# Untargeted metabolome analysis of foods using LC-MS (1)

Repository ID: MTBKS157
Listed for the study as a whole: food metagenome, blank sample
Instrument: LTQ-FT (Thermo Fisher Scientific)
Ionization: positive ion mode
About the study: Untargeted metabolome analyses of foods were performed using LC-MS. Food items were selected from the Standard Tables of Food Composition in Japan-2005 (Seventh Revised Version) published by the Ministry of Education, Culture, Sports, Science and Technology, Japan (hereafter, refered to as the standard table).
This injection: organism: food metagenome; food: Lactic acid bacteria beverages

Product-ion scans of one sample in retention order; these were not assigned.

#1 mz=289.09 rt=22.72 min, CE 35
126.9967|4
208.0857|16
223.1344|6
229.0920|5
240.9621|5
243.1172|8
245.2628|4
247.0342|6
252.9566|20
261.0009|6
271.0985|100
272.0132|4
280.0199|50

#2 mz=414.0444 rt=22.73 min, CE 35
252.0506|45
294.0982|21
324.0135|100
354.0834|9
365.9823|5
368.8179|8
373.0420|5
378.0179|8
384.0437|6
395.9568|46
400.1216|5
404.6823|52

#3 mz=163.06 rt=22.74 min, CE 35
96.9306|7
114.9360|6
116.9297|66
127.0008|10
134.8812|24
144.8809|100

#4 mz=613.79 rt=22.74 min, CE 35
350.1553|15
399.2625|17
433.2339|21
484.5430|23
500.2970|37
513.1600|49
515.3248|51
517.8271|16
519.1686|20
523.6733|100
531.3515|24
539.7508|24
572.4688|17
577.0076|28
594.6357|54
595.2704|14
596.3817|63
600.2101|73

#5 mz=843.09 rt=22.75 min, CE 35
258.2556|29
480.3148|29
593.4958|100
605.0327|27
608.2125|75
650.9089|18
661.5974|71
728.3183|45

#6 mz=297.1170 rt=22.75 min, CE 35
206.9303|10
225.0316|15
236.9752|8
243.0345|65
251.0740|14
260.9997|60
279.0056|100
288.0705|15
288.7213|4

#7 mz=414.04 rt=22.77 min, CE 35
252.1302|33
293.9272|11
324.1351|100
326.3279|7
354.1736|4
365.9554|7
368.4019|7
384.1207|8
395.9720|35
404.7193|27

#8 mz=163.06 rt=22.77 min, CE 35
84.8916|5
115.0502|5
116.9675|71
126.8980|12
144.9051|100

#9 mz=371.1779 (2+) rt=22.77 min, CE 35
248.1444|26
263.1508|9
272.2482|14
281.1385|100
289.0947|14
289.9982|35
337.8952|17
340.1728|10
341.2925|10
353.0999|58
359.3254|11
362.0685|78
417.2332|11
525.2342|11
533.9845|12
537.5809|9
561.5226|14
579.6027|9

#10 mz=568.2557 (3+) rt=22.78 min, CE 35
480.3497|10
486.4422|6
490.5836|10
496.4973|23
502.3806|12
508.5912|26
514.3312|5
529.6517|5
543.9538|5
550.4457|23
556.4150|100
557.5206|5
669.5735|4
744.2812|6
753.1144|9
762.1505|4

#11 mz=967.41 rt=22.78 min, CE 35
488.5970|15
870.9969|100

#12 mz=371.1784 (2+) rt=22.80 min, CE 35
248.2534|35
263.2904|10
272.1242|18
281.1299|100
290.0413|15
309.2904|5
327.0887|5
340.0172|6
340.8561|6
353.1555|36
355.2184|5
361.4045|5
362.1831|63
417.1965|7
429.3800|8
495.2104|5
515.1477|4
561.5186|15

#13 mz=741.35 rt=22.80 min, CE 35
328.3372|6
417.3656|6
459.2946|14
495.3434|5
525.4241|10
543.4443|20
579.3665|11
688.3629|5
705.2467|6
706.2794|10
723.4366|100

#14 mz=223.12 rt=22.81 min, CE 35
96.9487|7
144.9341|5
148.9963|5
158.9577|11
162.9777|16
168.8112|6
176.9477|70
178.9448|5
186.9326|27
192.9840|5
195.0474|4
204.9575|100
207.1512|6
214.2235|10

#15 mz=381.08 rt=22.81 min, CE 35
184.8945|62
195.1282|54
196.0754|27
202.0280|42
279.1420|44
287.8776|46
291.3446|17
295.2052|31
300.3435|27
317.0098|14
321.2672|41
327.3542|18
344.3493|32
345.2307|61
349.9052|48
362.2937|100
363.1475|88
371.0936|29

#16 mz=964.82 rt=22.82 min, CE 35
946.7913|88
960.3043|100

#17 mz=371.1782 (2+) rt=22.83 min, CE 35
248.1673|30
263.1236|15
272.1085|10
281.0594|100
290.1400|7
337.7574|4
349.9969|6
353.0063|20
355.2674|6
362.1359|55
363.9501|7
417.3075|5
426.9659|5
449.4551|5
561.4351|14

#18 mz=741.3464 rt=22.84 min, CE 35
338.3213|5
356.2784|10
398.3898|8
417.2509|16
459.2675|34
466.4141|5
525.3426|9
543.4423|47
579.1204|8
592.3405|7
610.3445|8
628.5208|7
633.0635|4
646.4370|6
688.4020|9
705.4811|18
706.4405|7
723.4317|100

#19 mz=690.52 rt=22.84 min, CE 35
366.3407|22
444.5000|21
474.3597|58
475.9818|19
528.1854|13
557.4562|12
574.4000|16
606.0383|11
618.8738|14
648.6352|22
654.2701|39
657.8746|15
663.1505|63
667.6211|17
672.4214|100
673.2606|14
678.5750|8
681.3509|19

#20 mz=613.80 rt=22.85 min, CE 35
241.0515|47
270.1378|16
339.0574|12
433.3018|38
451.3580|100
467.2120|32
481.3098|82
519.3680|17
559.6265|15
604.9806|81

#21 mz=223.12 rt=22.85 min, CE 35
156.8298|15
162.8467|32
168.9993|6
176.9664|65
187.0342|22
195.1490|11
204.2306|6
205.0253|100
206.0707|5
207.0060|9

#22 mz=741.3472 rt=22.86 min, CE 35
356.1696|6
417.1908|9
441.3245|5
459.4109|24
466.4184|6
525.5717|5
543.3888|25
610.4503|11
628.4714|7
705.2930|7
706.3911|9
723.5038|100
724.8467|6

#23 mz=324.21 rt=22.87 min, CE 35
268.2183|100
306.0027|4

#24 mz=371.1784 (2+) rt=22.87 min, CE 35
248.1862|43
263.1735|14
272.1987|16
281.1787|51
290.1687|6
337.3527|6
353.0485|16
362.1060|100
362.9443|18
417.3921|13
525.4517|6
561.4044|16
562.5079|5
579.3389|4

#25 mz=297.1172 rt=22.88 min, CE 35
196.9463|4
207.0476|15
219.0027|7
224.8795|14
237.0924|7
243.0913|55
250.9312|15
261.1096|28
279.0770|100
280.2263|5
281.0152|7
288.0782|8

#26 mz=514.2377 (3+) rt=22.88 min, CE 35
432.4745|25
442.3320|10
448.4005|18
454.4677|100
460.4209|13
496.4362|6
502.4705|30
608.8983|5
647.9393|5
662.9813|20
672.0508|26
680.9504|6
690.1473|6

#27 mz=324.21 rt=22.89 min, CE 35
268.1409|100

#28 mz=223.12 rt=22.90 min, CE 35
153.1276|5
158.9715|9
162.9719|13
168.9355|6
177.0016|63
181.0586|4
186.9489|21
193.0399|6
195.0536|7
205.0042|100
207.0047|5

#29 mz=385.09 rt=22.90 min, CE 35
252.0368|7
258.8903|10
277.0162|28
295.0383|54
307.0272|6
318.9564|4
325.0652|36
331.0043|5
336.9767|10
348.3878|4
349.0184|48
366.3682|20
367.0715|100
373.2561|5
375.7548|5

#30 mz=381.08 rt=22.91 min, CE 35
132.1298|17
157.0674|35
194.9721|56
196.1836|14
201.0871|29
291.1618|18
294.2543|33
306.1960|19
314.7515|18
319.8093|15
332.0777|18
335.1124|20
345.0569|23
359.7320|14
362.2937|84
363.1386|100
367.3375|40
371.7452|51
